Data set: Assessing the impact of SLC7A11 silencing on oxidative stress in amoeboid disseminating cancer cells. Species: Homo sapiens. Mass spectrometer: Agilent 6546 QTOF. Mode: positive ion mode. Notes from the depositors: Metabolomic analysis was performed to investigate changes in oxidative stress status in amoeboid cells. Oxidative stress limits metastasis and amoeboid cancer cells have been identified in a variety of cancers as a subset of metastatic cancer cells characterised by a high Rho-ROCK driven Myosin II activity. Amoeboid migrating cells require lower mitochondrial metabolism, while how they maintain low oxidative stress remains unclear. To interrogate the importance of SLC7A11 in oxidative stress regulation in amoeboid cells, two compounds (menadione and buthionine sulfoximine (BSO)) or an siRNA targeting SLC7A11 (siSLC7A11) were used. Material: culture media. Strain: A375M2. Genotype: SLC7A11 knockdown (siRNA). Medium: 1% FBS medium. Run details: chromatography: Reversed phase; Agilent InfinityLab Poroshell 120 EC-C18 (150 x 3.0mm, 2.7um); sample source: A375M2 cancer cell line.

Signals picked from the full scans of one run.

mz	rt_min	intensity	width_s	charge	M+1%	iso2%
413.200	7.54	7.9e3	16	-	-	-
237.132	7.54	7.6e3	6	-	-	-
286.174	7.54	6.9e3	8	-	-	-
390.879	7.55	3.5e4	33	-	-	-
159.066	7.55	1.6e4	6	-	-	-
198.939	7.55	1.6e4	28	1	18	22
374.902	7.55	1.1e4	15	-	-	-
126.935	7.55	8.7e3	21	-	-	-
246.933	7.55	8.3e3	32	-	-	-
117.930	7.55	8.3e3	14	-	-	-
321.109	7.55	7.2e3	10	-	-	-
239.965	7.55	6.5e3	25	-	-	-
115.053	7.57	3.7e4	5	-	-	-
117.056	7.57	3.0e4	4	-	-	-
144.046	7.57	2.9e4	6	-	-	-
142.064	7.57	2.9e4	5	-	-	-
211.106	7.57	1.7e4	11	-	-	-
113.028	7.57	1.6e4	5	-	-	-
460.981	7.57	1.2e4	5	-	-	-
469.005	7.57	1.1e4	25	-	-	-
158.058	7.57	1.1e4	5	-	-	-
201.077	7.57	1.0e4	5	-	-	-
291.036	7.57	1.0e4	15	-	-	-
103.053	7.57	8.9e3	6	-	-	-
396.257	7.57	8.8e3	6	-	-	-
197.988	7.57	8.0e3	14	-	-	-
311.136	7.57	7.9e3	5	-	-	-
105.069	7.57	7.7e3	6	-	-	-
282.891	7.57	6.3e3	23	-	-	-
144.064	7.59	2.5e4	14	-	-	-
182.011	7.59	1.1e4	13	-	-	-
562.163	7.59	1.1e4	6	-	-	-
132.101	7.59	1.1e4	15	-	-	-
308.068	7.59	9.3e3	6	-	-	-
109.942	7.59	9.3e3	20	-	-	-
566.842	7.59	7.6e3	33	-	-	-
245.097	7.59	7.6e3	7	-	-	-
252.863	7.59	6.5e3	21	-	-	-
118.927	7.59	5.9e3	26	-	-	-
247.127	7.60	3.6e4	5	-	-	-
118.085	7.60	2.5e4	5	-	-	-
520.025	7.60	1.7e4	17	1	24	-
344.070	7.60	1.5e4	6	-	-	-
225.121	7.60	1.0e4	6	-	-	-
243.132	7.60	9.9e3	6	-	-	-
304.094	7.60	9.0e3	9	-	-	-
112.049	7.60	9.0e3	7	-	-	-
136.060	7.60	8.6e3	5	-	-	-
127.049	7.60	8.1e3	9	-	-	-
390.067	7.60	7.0e3	17	-	-	-
402.147	7.60	6.5e3	5	-	-	-
326.076	7.60	6.3e3	6	-	-	-
265.114	7.60	5.8e3	7	-	-	-
269.108	7.62	1.8e4	5	-	-	-
230.100	7.62	1.1e4	4	-	-	-
184.095	7.62	1.1e4	5	-	-	-
738.200	7.62	8.8e3	7	1	34	-
308.083	7.62	8.1e3	5	-	-	-
218.888	7.62	8.1e3	22	-	-	-
257.039	7.64	2.7e4	5	-	-	-
293.042	7.64	1.4e4	27	1	21	-
298.868	7.64	1.1e4	26	-	-	-
170.080	7.64	7.0e3	12	-	-	-
227.137	7.65	4.2e4	10	1	13	-
380.091	7.65	3.6e4	5	1	19	-
134.026	7.65	2.1e4	5	-	-	-
274.145	7.65	1.2e4	9	-	-	-
251.098	7.65	9.0e3	8	-	-	-
295.136	7.67	3.0e4	7	-	-	-
367.147	7.67	9.7e3	9	-	-	-
140.949	7.67	9.1e3	20	-	-	-
200.100	7.67	8.0e3	10	-	-	-
249.132	7.67	8.0e3	8	-	-	-
653.252	7.67	7.4e3	5	-	-	-
176.970	7.69	3.9e4	21	-	-	-
229.153	7.69	3.7e4	11	-	-	-
210.139	7.69	2.5e4	9	-	-	-
211.142	7.69	1.1e4	7	-	-	-
749.130	7.69	9.8e3	8	-	-	-
207.111	7.69	9.6e3	11	-	-	-
167.116	7.69	9.4e3	11	-	-	-
223.067	7.69	9.3e3	5	-	-	-
595.153	7.69	9.0e3	7	1	35	-
825.023	7.69	7.8e3	7	1	35	-
397.586	7.69	5.9e3	4	-	-	-
793.403	7.70	4.1e4	6	1	48	12
136.074	7.70	4.0e4	7	1	10	-
155.080	7.70	3.6e4	10	1	9	-
272.158	7.70	2.1e4	7	1	27	-
787.076	7.70	1.7e4	8	1	30	-
633.093	7.70	1.6e4	8	1	27	-
252.168	7.70	1.6e4	7	-	-	-
110.095	7.70	1.5e4	6	-	-	-
595.140	7.70	1.4e4	8	1	34	-
617.129	7.70	1.3e4	7	1	23	-
649.062	7.70	1.2e4	7	1	20	-
138.090	7.70	1.2e4	7	-	-	-
236.137	7.70	1.2e4	7	-	-	-
1007.312	7.70	1.0e4	5	1	46	-
278.147	7.70	1.0e4	7	-	-	-
154.085	7.70	9.6e3	9	-	-	-
969.365	7.70	9.0e3	5	1	45	-
369.210	7.70	8.6e3	7	-	-	-
809.055	7.70	8.2e3	8	-	-	-
771.109	7.70	7.6e3	8	1	37	-
181.131	7.70	7.3e3	6	-	-	-
139.085	7.70	6.4e3	8	-	-	-
853.333	7.70	6.1e3	6	-	-	-
280.163	7.70	6.1e3	5	-	-	-
597.127	7.70	5.8e3	6	-	-	-
807.382	7.72	1.7e4	5	1	39	-
829.363	7.72	1.3e4	5	1	50	64
289.077	7.72	1.2e4	5	-	-	-
277.114	7.72	1.1e4	12	1	21	-
379.194	7.72	1.1e4	7	-	-	-
279.098	7.72	1.0e4	6	-	-	-
397.468	7.72	9.6e3	6	-	-	-
249.119	7.72	8.2e3	9	-	-	-
237.121	7.72	6.5e3	8	-	-	-
140.069	7.72	6.4e3	28	-	-	-
477.205	7.72	6.1e3	7	-	-	-
294.140	7.72	6.0e3	7	-	-	-
411.184	7.74	3.6e4	8	1	24	-
150.057	7.74	7.5e3	5	-	-	-
198.072	7.75	2.2e4	6	-	-	-
681.275	7.75	6.9e3	4	-	-	-
423.097	7.77	3.7e4	5	1	19	12
153.101	7.77	2.0e4	9	-	-	-
313.136	7.77	1.8e4	5	-	-	-
384.112	7.77	1.6e4	5	1	21	-
168.087	7.77	1.6e4	5	-	-	-
766.047	7.77	1.4e4	5	-	-	-
199.052	7.77	1.1e4	5	-	-	-
477.106	7.77	1.0e4	5	-	-	-
252.071	7.77	9.2e3	4	-	-	-
122.059	7.77	7.8e3	14	-	-	-
309.090	7.77	7.4e3	6	-	-	-
302.194	7.77	7.0e3	5	-	-	-
339.052	7.77	6.3e3	4	-	-	-
243.041	7.77	6.0e3	4	-	-	-
169.132	7.79	4.1e4	9	1	14	-
495.117	7.79	3.5e4	4	-	-	-
310.126	7.79	3.5e4	9	1	24	-
122.070	7.79	2.3e4	7	-	-	-
503.205	7.79	2.3e4	6	1	32	-
279.063	7.79	1.6e4	9	1	17	-
168.064	7.79	1.1e4	16	-	-	-
325.068	7.79	1.1e4	6	-	-	-
525.181	7.79	8.8e3	6	-	-	-
788.023	7.79	6.2e3	8	-	-	-
455.025	7.80	3.8e4	10	1	17	-
196.124	7.80	3.5e4	11	-	-	-
186.074	7.80	1.1e4	9	-	-	-
630.987	7.80	7.7e3	8	-	-	-
116.069	7.80	7.0e3	9	-	-	-
439.048	7.80	6.7e3	8	-	-	-
262.163	7.80	6.4e3	4	-	-	-
402.073	7.82	2.3e4	8	1	21	-
279.072	7.82	8.9e3	8	-	-	-
275.107	7.82	8.4e3	7	-	-	-
159.026	7.82	6.5e3	7	-	-	-
334.109	7.82	6.4e3	5	-	-	-
492.974	7.82	6.3e3	8	-	-	-
176.090	7.82	6.0e3	8	-	-	-
137.044	7.84	4.5e4	8	1	8	-
344.071	7.84	2.1e4	5	-	-	-
519.172	7.84	1.9e4	6	1	32	-
328.136	7.84	1.9e4	12	1	21	-
477.006	7.84	1.4e4	10	-	-	-
350.118	7.84	1.1e4	9	-	-	-
471.193	7.84	9.5e3	5	-	-	-
428.175	7.84	8.8e3	6	-	-	-
180.086	7.84	8.5e3	7	-	-	-
620.103	7.84	6.0e3	6	-	-	-
684.249	7.84	5.9e3	5	-	-	-
120.051	7.84	5.8e3	10	-	-	-
534.186	7.85	4.5e4	9	-	-	-
198.951	7.85	4.0e4	41	-	-	-
273.057	7.85	3.5e4	8	1	12	-
220.933	7.85	3.2e4	39	-	-	-
609.218	7.85	2.7e4	6	1	34	-
101.037	7.85	1.9e4	12	-	-	-
242.915	7.85	1.9e4	11	-	-	-
428.164	7.85	1.7e4	6	1	47	-
336.150	7.85	1.7e4	9	1	23	-
472.139	7.85	1.6e4	5	1	24	-
326.075	7.85	1.5e4	8	-	-	-
251.075	7.85	1.3e4	6	-	-	-
466.122	7.85	1.2e4	6	-	-	-
519.211	7.85	1.2e4	9	-	-	-
106.064	7.85	1.2e4	12	-	-	-
120.251	7.85	1.2e4	10	-	-	-
102.052	7.85	1.0e4	12	-	-	-
423.957	7.85	9.8e3	9	-	-	-
547.170	7.85	9.6e3	6	1	47	-
578.150	7.85	9.5e3	8	-	-	-
653.182	7.85	9.1e3	4	-	-	-
429.973	7.85	9.0e3	8	-	-	-
589.033	7.85	9.0e3	9	-	-	-
396.894	7.85	8.9e3	32	-	-	-
